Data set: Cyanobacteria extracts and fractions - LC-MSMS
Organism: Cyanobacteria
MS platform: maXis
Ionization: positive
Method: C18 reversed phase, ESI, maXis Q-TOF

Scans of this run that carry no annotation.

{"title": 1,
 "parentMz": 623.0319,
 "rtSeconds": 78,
 "ms2": [[393.964,19],[413.971,12],[415.967,12],[455.983,16],[475.990,17],[477.985,34],[540.003,85],[541.007,11],[558.015,28],[623.031,100]]}

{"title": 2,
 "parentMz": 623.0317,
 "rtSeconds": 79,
 "ms2": [[331.944,10],[393.963,18],[413.970,12],[415.966,11],[455.982,15],[475.990,17],[477.986,30],[540.004,80],[558.015,26],[623.032,100]]}

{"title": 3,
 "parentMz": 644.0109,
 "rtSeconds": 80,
 "ms2": [[329.157,5],[330.915,5],[341.208,6],[435.979,5],[546.339,5],[602.018,35],[603.039,10],[622.014,5],[637.980,5],[644.011,100]]}

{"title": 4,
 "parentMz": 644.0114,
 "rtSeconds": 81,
 "ms2": [[452.307,3],[455.976,3],[538.021,4],[541.998,5],[582.025,4],[602.019,33],[617.969,3],[622.031,6],[644.011,100]]}

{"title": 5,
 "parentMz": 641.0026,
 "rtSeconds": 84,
 "ms2": [[484.784,8],[506.939,7],[602.021,100],[603.026,14],[622.020,13]]}

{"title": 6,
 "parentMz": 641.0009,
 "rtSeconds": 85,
 "ms2": [[310.990,10],[325.199,12],[326.211,15],[327.215,9],[368.848,12],[602.022,100],[603.029,21],[622.028,11],[641.004,26]]}

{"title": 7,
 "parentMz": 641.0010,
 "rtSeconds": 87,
 "ms2": [[323.202,10],[366.869,12],[518.001,17],[536.788,10],[582.014,14],[602.021,100],[603.032,17],[622.028,21],[641.003,23]]}

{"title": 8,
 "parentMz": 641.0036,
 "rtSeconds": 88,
 "ms2": [[325.221,32],[478.814,18],[602.020,100],[603.035,34],[622.021,42],[640.998,29]]}

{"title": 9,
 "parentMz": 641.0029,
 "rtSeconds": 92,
 "ms2": [[288.911,12],[339.180,21],[602.017,100],[603.030,17],[622.023,21]]}

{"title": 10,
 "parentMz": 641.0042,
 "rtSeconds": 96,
 "ms2": [[325.203,13],[327.217,27],[341.182,15],[455.981,15],[520.001,17],[566.767,14],[602.021,100],[603.025,22],[622.024,21],[637.978,14]]}

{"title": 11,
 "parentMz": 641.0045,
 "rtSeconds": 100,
 "ms2": [[182.958,9],[327.219,9],[370.856,9],[454.864,9],[483.054,9],[525.854,9],[582.017,21],[602.019,100],[622.038,10],[641.002,10]]}

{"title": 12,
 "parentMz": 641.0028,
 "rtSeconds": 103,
 "ms2": [[327.221,14],[339.184,11],[341.200,10],[455.982,12],[539.993,11],[582.016,17],[602.023,100],[603.023,23],[622.021,19],[641.000,26]]}

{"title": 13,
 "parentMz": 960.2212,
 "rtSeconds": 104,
 "ms2": [[339.184,55],[340.185,11],[341.197,22],[342.205,9],[357.195,11],[358.199,3],[622.030,5],[644.011,100],[645.019,8],[738.853,2]]}

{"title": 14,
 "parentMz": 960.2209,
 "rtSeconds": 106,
 "ms2": [[339.184,46],[340.189,16],[341.198,32],[343.214,5],[357.193,9],[358.199,3],[622.026,3],[644.013,100],[645.015,8],[646.004,4]]}

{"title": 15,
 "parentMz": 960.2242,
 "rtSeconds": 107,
 "ms2": [[339.182,56],[340.185,7],[341.200,27],[343.180,3],[357.193,8],[622.028,3],[644.014,100],[645.018,12],[646.015,5],[748.734,3]]}

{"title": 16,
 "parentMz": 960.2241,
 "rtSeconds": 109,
 "ms2": [[158.941,4],[339.184,50],[340.189,12],[341.200,33],[342.211,5],[357.196,10],[358.196,7],[622.027,6],[644.012,100],[645.015,20]]}

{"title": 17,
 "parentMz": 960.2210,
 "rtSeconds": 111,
 "ms2": [[158.945,3],[339.183,46],[340.185,10],[341.198,20],[342.197,3],[343.216,4],[357.193,13],[622.039,3],[644.010,100],[645.018,17]]}

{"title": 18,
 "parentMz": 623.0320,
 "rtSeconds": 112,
 "ms2": [[393.964,18],[413.971,13],[415.966,10],[455.983,17],[475.989,19],[477.985,32],[540.004,84],[541.007,9],[558.014,27],[623.032,100]]}

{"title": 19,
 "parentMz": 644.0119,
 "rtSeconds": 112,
 "ms2": [[325.200,4],[327.219,4],[372.889,4],[516.815,3],[518.008,4],[582.015,6],[602.023,30],[603.024,5],[622.040,4],[644.011,100]]}

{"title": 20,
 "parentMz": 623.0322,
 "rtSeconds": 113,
 "ms2": [[393.964,18],[413.971,10],[415.966,11],[455.983,16],[475.989,17],[477.985,30],[540.004,81],[541.006,9],[558.016,26],[623.032,100]]}

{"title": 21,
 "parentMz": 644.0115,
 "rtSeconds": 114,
 "ms2": [[90.949,6],[307.982,6],[602.021,46],[622.031,5],[644.010,100]]}

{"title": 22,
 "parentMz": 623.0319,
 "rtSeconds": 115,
 "ms2": [[393.964,17],[413.971,12],[415.966,11],[455.982,15],[475.990,17],[477.985,32],[540.004,84],[541.005,9],[558.015,28],[623.031,100]]}

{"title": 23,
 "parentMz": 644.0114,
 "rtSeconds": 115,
 "ms2": [[310.978,4],[466.991,4],[602.027,26],[622.036,5],[644.011,100]]}

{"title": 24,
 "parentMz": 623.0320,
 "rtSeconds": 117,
 "ms2": [[393.964,20],[413.971,12],[415.966,11],[455.982,15],[475.990,18],[477.985,33],[540.004,82],[541.007,10],[558.016,27],[623.031,100]]}

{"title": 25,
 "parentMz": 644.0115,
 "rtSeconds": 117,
 "ms2": [[263.087,5],[339.185,8],[408.867,6],[458.800,9],[499.989,9],[582.017,6],[602.022,35],[619.925,5],[622.024,9],[644.011,100]]}

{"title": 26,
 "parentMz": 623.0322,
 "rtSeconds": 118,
 "ms2": [[393.964,19],[413.970,11],[415.966,10],[455.983,17],[475.989,18],[477.985,31],[540.004,80],[541.007,10],[558.015,27],[623.032,100]]}

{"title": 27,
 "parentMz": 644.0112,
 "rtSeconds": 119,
 "ms2": [[327.220,7],[341.698,3],[382.853,3],[471.953,4],[501.995,4],[582.010,5],[602.026,25],[603.026,8],[637.978,5],[644.014,100]]}

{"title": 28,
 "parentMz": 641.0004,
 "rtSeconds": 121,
 "ms2": [[323.203,14],[339.184,22],[341.205,19],[602.024,100],[603.024,29],[604.020,11],[622.025,24],[640.995,12]]}

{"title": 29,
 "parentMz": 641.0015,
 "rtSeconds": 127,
 "ms2": [[323.185,18],[325.198,15],[455.981,9],[556.923,12],[602.018,100],[603.014,23],[622.045,18],[641.009,16]]}

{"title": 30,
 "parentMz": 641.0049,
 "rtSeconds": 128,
 "ms2": [[262.906,12],[325.198,13],[327.211,11],[339.182,31],[408.882,13],[602.016,100],[603.031,23],[622.032,66],[640.996,33]]}

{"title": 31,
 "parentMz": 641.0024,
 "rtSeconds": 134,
 "ms2": [[339.181,13],[406.927,13],[506.818,10],[602.022,100],[603.027,10],[622.047,11]]}

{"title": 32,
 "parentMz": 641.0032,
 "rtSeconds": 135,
 "ms2": [[158.940,11],[602.024,100],[603.028,18],[622.032,13],[641.012,20]]}

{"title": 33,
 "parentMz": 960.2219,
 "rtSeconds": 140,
 "ms2": [[158.940,3],[339.184,73],[340.184,18],[341.199,27],[342.206,6],[357.193,6],[358.206,5],[622.023,7],[644.014,100],[645.015,16]]}

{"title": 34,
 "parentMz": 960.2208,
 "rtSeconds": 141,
 "ms2": [[337.165,5],[339.183,69],[340.188,16],[341.198,27],[342.203,8],[343.211,8],[345.225,5],[357.199,13],[644.011,100],[645.014,11]]}

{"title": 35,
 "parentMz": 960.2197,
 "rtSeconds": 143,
 "ms2": [[337.166,6],[339.183,64],[340.184,27],[341.199,32],[342.205,8],[343.216,6],[357.196,13],[358.198,6],[644.011,100],[645.014,25]]}

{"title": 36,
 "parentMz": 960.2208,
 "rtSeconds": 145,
 "ms2": [[337.167,4],[339.183,51],[340.188,8],[341.198,34],[342.200,8],[344.971,3],[357.194,11],[415.027,4],[644.011,100],[645.019,15]]}

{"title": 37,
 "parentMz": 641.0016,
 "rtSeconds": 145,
 "ms2": [[325.205,20],[339.177,15],[366.870,16],[422.884,18],[454.844,16],[582.018,24],[602.022,100],[603.027,24],[622.029,19],[641.000,41]]}

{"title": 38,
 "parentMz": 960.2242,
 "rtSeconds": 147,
 "ms2": [[158.942,5],[339.185,41],[340.188,15],[341.200,36],[342.204,9],[343.214,4],[622.032,7],[644.008,100],[645.018,11],[646.028,4]]}

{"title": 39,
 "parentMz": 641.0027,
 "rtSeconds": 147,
 "ms2": [[327.215,8],[339.178,9],[341.195,8],[366.876,9],[537.469,8],[540.017,9],[602.018,100],[603.030,12],[637.976,11],[641.005,18]]}

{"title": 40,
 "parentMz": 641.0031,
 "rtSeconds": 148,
 "ms2": [[158.942,17],[248.876,13],[341.200,16],[370.832,13],[467.860,12],[602.022,100],[622.029,26]]}

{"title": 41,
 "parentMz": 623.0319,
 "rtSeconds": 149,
 "ms2": [[393.964,19],[413.969,12],[415.965,13],[455.982,18],[475.990,19],[477.985,37],[540.004,88],[541.006,12],[558.015,27],[623.032,100]]}

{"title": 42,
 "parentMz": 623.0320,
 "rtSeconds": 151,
 "ms2": [[393.964,19],[413.971,12],[415.965,13],[455.984,16],[475.990,19],[477.985,32],[540.004,82],[541.007,10],[558.015,26],[623.032,100]]}

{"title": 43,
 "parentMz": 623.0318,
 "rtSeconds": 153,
 "ms2": [[393.963,18],[413.970,11],[415.966,12],[455.982,15],[475.990,19],[477.986,32],[540.004,84],[541.007,10],[558.014,28],[623.031,100]]}

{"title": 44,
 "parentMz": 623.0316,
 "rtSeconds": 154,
 "ms2": [[331.945,10],[393.963,18],[413.971,11],[415.966,13],[455.983,17],[475.991,17],[477.986,32],[540.004,83],[558.016,25],[623.032,100]]}

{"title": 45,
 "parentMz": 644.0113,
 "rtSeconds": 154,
 "ms2": [[158.941,6],[339.179,6],[387.259,5],[540.001,6],[582.014,7],[602.016,33],[603.023,6],[622.030,8],[644.009,100]]}

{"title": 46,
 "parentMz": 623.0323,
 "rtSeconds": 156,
 "ms2": [[393.964,20],[413.970,12],[415.967,13],[455.983,16],[475.990,20],[477.985,37],[540.005,87],[541.006,10],[558.016,28],[623.032,100]]}

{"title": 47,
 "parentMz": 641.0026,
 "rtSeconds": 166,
 "ms2": [[220.914,19],[226.935,15],[327.186,18],[470.814,17],[540.002,20],[597.964,15],[602.020,100],[603.024,36],[622.032,15],[640.999,19]]}

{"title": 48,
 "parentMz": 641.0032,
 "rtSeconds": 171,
 "ms2": [[199.956,17],[386.033,17],[434.869,17],[438.853,19],[486.284,17],[602.025,100],[603.023,35],[622.022,24],[641.010,17]]}

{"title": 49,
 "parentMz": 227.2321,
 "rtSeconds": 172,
 "ms2": [[84.931,12],[101.082,9],[130.135,15],[131.060,6],[135.976,5],[157.149,59],[171.163,9],[227.231,100]]}

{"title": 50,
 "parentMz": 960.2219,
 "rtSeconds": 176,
 "ms2": [[339.184,62],[340.186,23],[341.199,37],[342.201,6],[343.223,9],[344.215,6],[357.192,14],[622.035,7],[644.012,100],[645.018,20]]}

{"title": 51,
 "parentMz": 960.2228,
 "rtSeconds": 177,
 "ms2": [[339.184,46],[340.185,18],[341.202,29],[342.198,11],[343.209,4],[357.192,9],[526.813,4],[622.017,4],[644.012,100],[645.016,11]]}

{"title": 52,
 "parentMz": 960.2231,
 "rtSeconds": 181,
 "ms2": [[337.162,5],[339.182,57],[340.183,10],[341.200,36],[342.199,7],[343.213,5],[357.188,5],[622.022,9],[644.011,100],[645.020,13]]}

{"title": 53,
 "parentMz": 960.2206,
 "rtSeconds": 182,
 "ms2": [[158.943,10],[339.183,65],[340.186,18],[341.200,32],[342.206,13],[343.211,6],[357.195,15],[622.032,6],[644.012,100],[645.011,15]]}

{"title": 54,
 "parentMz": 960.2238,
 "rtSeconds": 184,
 "ms2": [[158.943,9],[339.183,54],[340.198,6],[341.201,46],[342.207,8],[343.216,14],[357.197,11],[359.023,5],[644.014,100],[645.002,10]]}

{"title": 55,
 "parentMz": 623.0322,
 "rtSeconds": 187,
 "ms2": [[393.963,16],[413.970,13],[415.966,10],[455.982,17],[475.989,17],[477.984,29],[540.004,78],[541.005,10],[558.015,26],[623.032,100]]}

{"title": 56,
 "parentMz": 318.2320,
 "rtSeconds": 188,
 "ms2": [[93.043,16],[105.043,21],[119.061,19],[121.076,14],[133.078,18],[145.079,18],[157.079,15],[161.073,14],[173.114,14],[216.158,100]]}

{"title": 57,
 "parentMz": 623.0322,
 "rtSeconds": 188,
 "ms2": [[331.945,8],[393.964,14],[413.971,11],[415.967,11],[455.983,16],[475.990,17],[477.986,28],[540.004,77],[558.015,25],[623.031,100]]}

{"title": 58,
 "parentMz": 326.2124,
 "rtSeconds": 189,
 "ms2": [[160.054,18],[171.058,18],[186.047,5],[189.071,32],[190.077,4],[201.072,8],[202.079,100],[242.115,10],[257.140,16],[258.147,17]]}

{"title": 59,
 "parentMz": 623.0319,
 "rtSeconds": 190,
 "ms2": [[331.944,10],[393.963,18],[413.970,13],[415.967,12],[455.984,17],[475.989,19],[477.985,30],[540.004,86],[558.015,28],[623.032,100]]}

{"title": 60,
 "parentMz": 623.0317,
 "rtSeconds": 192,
 "ms2": [[393.963,21],[413.970,11],[415.966,11],[455.982,17],[475.989,20],[477.985,33],[540.004,88],[541.007,11],[558.016,30],[623.032,100]]}

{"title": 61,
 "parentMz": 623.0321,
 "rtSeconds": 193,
 "ms2": [[331.944,8],[393.963,17],[413.971,11],[415.966,11],[455.982,15],[475.990,18],[477.985,29],[540.004,76],[558.015,25],[623.031,100]]}

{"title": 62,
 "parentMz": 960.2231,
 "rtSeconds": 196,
 "ms2": [[158.943,6],[339.185,85],[340.185,19],[341.197,31],[343.218,8],[357.193,6],[418.876,5],[644.010,100],[645.019,12],[765.018,5]]}

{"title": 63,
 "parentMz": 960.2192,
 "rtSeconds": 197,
 "ms2": [[339.184,61],[340.190,16],[341.197,54],[342.201,5],[343.217,7],[357.198,10],[644.010,100],[645.012,25],[646.020,4],[886.004,5]]}

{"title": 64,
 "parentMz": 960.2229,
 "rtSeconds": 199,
 "ms2": [[158.944,9],[339.182,63],[340.190,22],[341.199,32],[342.217,8],[357.199,10],[358.204,7],[644.013,100],[645.013,21],[800.867,6]]}

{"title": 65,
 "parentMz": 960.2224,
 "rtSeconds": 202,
 "ms2": [[226.935,5],[339.183,57],[340.189,6],[341.200,31],[342.203,4],[343.206,4],[357.191,14],[358.200,6],[644.015,100],[645.009,15]]}

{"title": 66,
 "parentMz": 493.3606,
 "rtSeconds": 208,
 "ms2": [[70.034,4],[116.044,18],[117.047,3],[133.079,4],[158.060,12],[161.111,4],[175.128,4],[203.126,6],[434.282,7],[493.360,100]]}

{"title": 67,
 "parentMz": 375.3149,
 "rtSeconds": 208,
 "ms2": [[112.965,8],[130.977,6],[137.039,8],[180.865,8],[196.882,8],[224.927,6],[270.230,100],[271.236,10],[331.202,7],[373.191,17]]}

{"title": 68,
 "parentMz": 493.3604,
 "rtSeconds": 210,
 "ms2": [[116.044,30],[119.060,17],[158.060,39],[203.125,13],[418.288,64],[419.292,22],[434.290,18],[477.364,72],[478.367,15],[493.358,100]]}

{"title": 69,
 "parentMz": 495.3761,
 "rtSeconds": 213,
 "ms2": [[112.049,7],[116.045,33],[158.059,20],[243.194,7],[418.289,31],[419.294,11],[477.365,50],[478.367,22],[493.357,17],[495.375,100]]}

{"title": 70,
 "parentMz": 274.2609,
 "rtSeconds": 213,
 "ms2": [[88.048,10],[99.958,5],[106.060,6],[117.970,3],[158.906,4],[170.938,6],[206.962,3],[230.234,5],[256.249,23],[274.260,100]]}

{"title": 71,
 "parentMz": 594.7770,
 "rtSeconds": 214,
 "ms2": [[142.063,43],[215.101,46],[227.987,97],[229.984,100],[243.099,26],[298.166,22],[308.151,67],[326.163,31],[498.101,64],[500.097,60]]}

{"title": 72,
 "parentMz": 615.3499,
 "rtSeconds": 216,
 "ms2": [[70.033,18],[140.083,95],[150.069,76],[168.081,100],[251.128,14],[334.168,20],[522.793,13],[541.809,15],[598.335,17],[615.348,14]]}

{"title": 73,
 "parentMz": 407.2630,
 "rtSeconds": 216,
 "ms2": [[114.101,100],[115.105,7],[138.068,24],[154.101,20],[170.097,43],[186.129,5],[188.034,65],[189.038,10],[205.062,18],[255.193,5]]}

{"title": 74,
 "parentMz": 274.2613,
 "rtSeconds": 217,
 "ms2": [[70.034,3],[88.046,10],[99.958,4],[102.063,5],[106.059,9],[117.971,3],[194.919,3],[230.232,3],[256.251,18],[274.260,100]]}

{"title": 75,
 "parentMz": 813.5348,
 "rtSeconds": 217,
 "ms2": [[114.102,100],[188.034,30],[205.061,66],[374.183,19],[496.261,11],[559.331,43],[781.509,84],[782.509,42],[783.510,19],[813.536,34]]}

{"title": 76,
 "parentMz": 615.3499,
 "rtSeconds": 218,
 "ms2": [[70.033,23],[140.083,100],[150.068,55],[168.081,93],[251.123,12],[334.167,17],[436.240,15],[453.272,11],[541.812,11],[615.346,13]]}

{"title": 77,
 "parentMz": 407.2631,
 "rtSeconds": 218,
 "ms2": [[114.101,100],[115.105,4],[138.068,20],[154.101,13],[170.098,48],[186.130,8],[188.033,74],[189.038,12],[205.061,15],[292.181,4]]}

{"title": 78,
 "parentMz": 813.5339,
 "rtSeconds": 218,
 "ms2": [[114.102,100],[188.035,35],[205.061,89],[206.066,15],[374.182,22],[496.259,25],[559.333,33],[781.510,84],[782.509,37],[813.529,41]]}

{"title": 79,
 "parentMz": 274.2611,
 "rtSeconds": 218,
 "ms2": [[70.034,5],[88.047,8],[99.960,6],[102.063,4],[106.060,13],[170.939,4],[230.233,10],[256.249,22],[257.251,5],[274.261,100]]}

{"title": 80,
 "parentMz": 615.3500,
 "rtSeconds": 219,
 "ms2": [[70.034,16],[140.083,100],[150.069,68],[168.081,81],[178.065,10],[251.125,16],[334.167,19],[436.239,13],[453.273,10],[522.795,14]]}

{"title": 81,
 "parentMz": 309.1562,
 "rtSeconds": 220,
 "ms2": [[105.042,6],[118.969,5],[133.945,5],[158.976,6],[193.068,8],[230.940,6],[235.079,6],[251.109,36],[291.144,26],[309.155,100]]}

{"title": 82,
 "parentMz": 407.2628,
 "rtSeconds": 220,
 "ms2": [[114.101,100],[115.105,10],[138.066,17],[154.099,9],[170.099,51],[188.033,63],[189.038,13],[205.061,19],[405.246,11],[405.293,21]]}

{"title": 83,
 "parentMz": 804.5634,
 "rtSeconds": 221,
 "ms2": [[114.066,24],[142.063,100],[227.159,31],[255.156,22],[295.190,13],[326.236,14],[340.251,25],[439.323,19],[552.410,79],[553.414,33]]}

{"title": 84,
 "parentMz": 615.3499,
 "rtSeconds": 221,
 "ms2": [[140.084,100],[141.089,16],[142.063,23],[150.069,42],[168.081,75],[227.986,31],[229.986,44],[296.243,40],[325.145,17],[338.701,16]]}

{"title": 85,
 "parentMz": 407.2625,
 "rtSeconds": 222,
 "ms2": [[114.102,100],[138.069,19],[154.099,15],[170.098,45],[171.100,11],[188.033,61],[189.037,12],[205.063,29],[405.259,12],[405.291,20]]}

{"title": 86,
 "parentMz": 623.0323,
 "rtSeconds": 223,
 "ms2": [[393.963,18],[413.970,12],[415.966,11],[455.982,14],[475.989,19],[477.985,34],[540.004,85],[541.007,10],[558.015,29],[623.032,100]]}

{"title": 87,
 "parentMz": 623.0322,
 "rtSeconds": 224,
 "ms2": [[393.964,18],[413.970,12],[415.966,11],[455.983,15],[475.989,16],[477.986,31],[540.004,85],[541.008,10],[558.016,27],[623.032,100]]}

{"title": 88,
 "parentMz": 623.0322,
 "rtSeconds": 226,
 "ms2": [[331.943,9],[393.963,17],[413.970,11],[415.966,12],[455.983,14],[475.990,18],[477.986,29],[540.004,81],[558.015,27],[623.032,100]]}

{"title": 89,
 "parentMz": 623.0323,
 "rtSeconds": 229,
 "ms2": [[331.945,12],[393.964,20],[413.970,13],[415.966,11],[455.982,19],[475.989,20],[477.986,31],[540.004,89],[558.014,27],[623.032,100]]}

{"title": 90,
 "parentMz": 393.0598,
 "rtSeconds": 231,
 "ms2": [[91.025,10],[109.038,100],[110.042,8],[115.028,9],[123.055,19],[128.038,9],[129.045,15],[148.066,14],[313.130,35],[393.059,80]]}

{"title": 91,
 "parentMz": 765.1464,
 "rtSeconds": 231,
 "ms2": [[109.038,2],[313.130,11],[314.134,2],[393.060,100],[394.064,20],[395.058,92],[396.061,16]]}

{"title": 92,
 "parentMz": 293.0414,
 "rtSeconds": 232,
 "ms2": [[117.044,38],[128.037,60],[129.045,100],[141.047,48],[143.063,67],[155.064,43],[157.080,50],[167.064,41],[185.113,64],[291.145,44]]}

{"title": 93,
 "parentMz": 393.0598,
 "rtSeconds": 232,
 "ms2": [[91.025,8],[109.038,100],[115.029,11],[117.044,8],[123.055,23],[129.045,21],[143.062,12],[148.066,10],[313.130,25],[393.060,52]]}

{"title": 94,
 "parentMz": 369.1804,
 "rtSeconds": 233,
 "ms2": [[127.012,4],[129.046,3],[223.077,24],[227.073,85],[228.076,7],[265.127,77],[266.131,10],[327.132,45],[328.133,5],[369.179,100]]}

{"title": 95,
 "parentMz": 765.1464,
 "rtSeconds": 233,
 "ms2": [[313.131,12],[369.180,6],[393.060,100],[394.062,18],[395.059,88],[396.062,16],[451.065,8],[453.066,3]]}

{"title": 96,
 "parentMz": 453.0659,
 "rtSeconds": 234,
 "ms2": [[109.038,100],[135.056,19],[153.069,28],[311.114,33],[391.044,85],[392.047,19],[393.042,97],[394.046,16],[451.067,54],[453.066,64]]}

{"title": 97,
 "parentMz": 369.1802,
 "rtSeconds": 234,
 "ms2": [[107.057,3],[127.011,6],[223.079,21],[227.072,88],[228.078,5],[265.127,88],[266.130,9],[327.131,40],[328.133,8],[369.179,100]]}

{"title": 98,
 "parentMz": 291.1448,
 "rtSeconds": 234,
 "ms2": [[91.025,6],[105.042,7],[131.061,9],[153.046,14],[154.055,6],[155.063,8],[167.063,6],[169.080,6],[235.077,7],[291.142,100]]}

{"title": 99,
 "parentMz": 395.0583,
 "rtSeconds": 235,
 "ms2": [[98.949,12],[109.039,100],[129.046,13],[130.980,12],[147.060,10],[165.069,12],[313.128,30],[349.160,11],[393.058,49],[395.057,60]]}

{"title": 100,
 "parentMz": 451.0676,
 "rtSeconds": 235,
 "ms2": [[107.059,17],[109.038,100],[123.055,15],[135.057,14],[153.069,27],[311.116,24],[391.045,61],[392.046,12],[393.043,58],[451.066,39]]}
